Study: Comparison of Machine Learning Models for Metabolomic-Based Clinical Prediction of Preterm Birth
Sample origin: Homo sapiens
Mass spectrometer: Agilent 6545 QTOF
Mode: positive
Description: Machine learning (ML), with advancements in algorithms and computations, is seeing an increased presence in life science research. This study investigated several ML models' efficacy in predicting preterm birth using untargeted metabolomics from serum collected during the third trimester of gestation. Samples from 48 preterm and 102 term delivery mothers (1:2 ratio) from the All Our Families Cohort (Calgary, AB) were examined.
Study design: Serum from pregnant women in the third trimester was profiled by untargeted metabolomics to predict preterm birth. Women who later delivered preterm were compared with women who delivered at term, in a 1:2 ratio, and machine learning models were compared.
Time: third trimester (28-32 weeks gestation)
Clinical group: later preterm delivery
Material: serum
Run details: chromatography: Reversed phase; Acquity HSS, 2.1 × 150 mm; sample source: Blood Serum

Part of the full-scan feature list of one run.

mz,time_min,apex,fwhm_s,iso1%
332.119,5.86,5.1e2,3,-
285.065,5.86,4.8e2,6,-
469.191,5.86,4.8e2,2,-
550.176,5.86,4.6e2,3,-
345.157,5.86,4.2e2,3,-
455.170,5.86,4.1e2,3,-
365.048,5.86,3.7e2,2,-
229.075,5.86,1.3e3,4,-
205.083,5.86,1.2e3,6,-
203.109,5.86,5.0e2,4,-
261.091,5.86,3.4e2,5,-
225.110,5.86,2.8e2,3,-
112.991,5.87,1.0e3,6,-
137.551,5.87,4.2e2,5,-
646.127,5.87,3.5e2,3,-
223.093,5.87,3.3e2,4,-
462.023,5.88,6.5e2,7,-
581.349,5.88,7.0e2,8,-
241.104,5.88,6.9e2,4,-
156.050,5.88,5.2e2,5,-
140.068,5.88,5.2e2,13,-
375.234,5.89,9.2e2,8,-
196.131,5.89,6.0e2,2,-
265.104,5.89,4.3e2,2,-
182.985,5.89,2.8e2,5,-
281.135,5.89,4.5e2,8,-
237.109,5.90,6.4e2,8,-
329.192,5.90,6.1e2,6,-
123.081,5.91,5.2e2,3,-
465.247,5.91,3.4e2,2,-
100.078,5.91,2.6e2,2,-
311.153,5.92,6.6e2,3,-
267.120,5.93,2.7e2,1,-
229.141,5.94,5.9e2,4,-
279.156,5.94,4.4e2,12,-
70.991,5.94,3.3e2,5,-
273.167,5.94,6.4e2,4,-
233.078,5.95,1.2e3,3,-
179.105,5.95,6.2e2,4,-
374.213,5.95,4.1e2,4,-
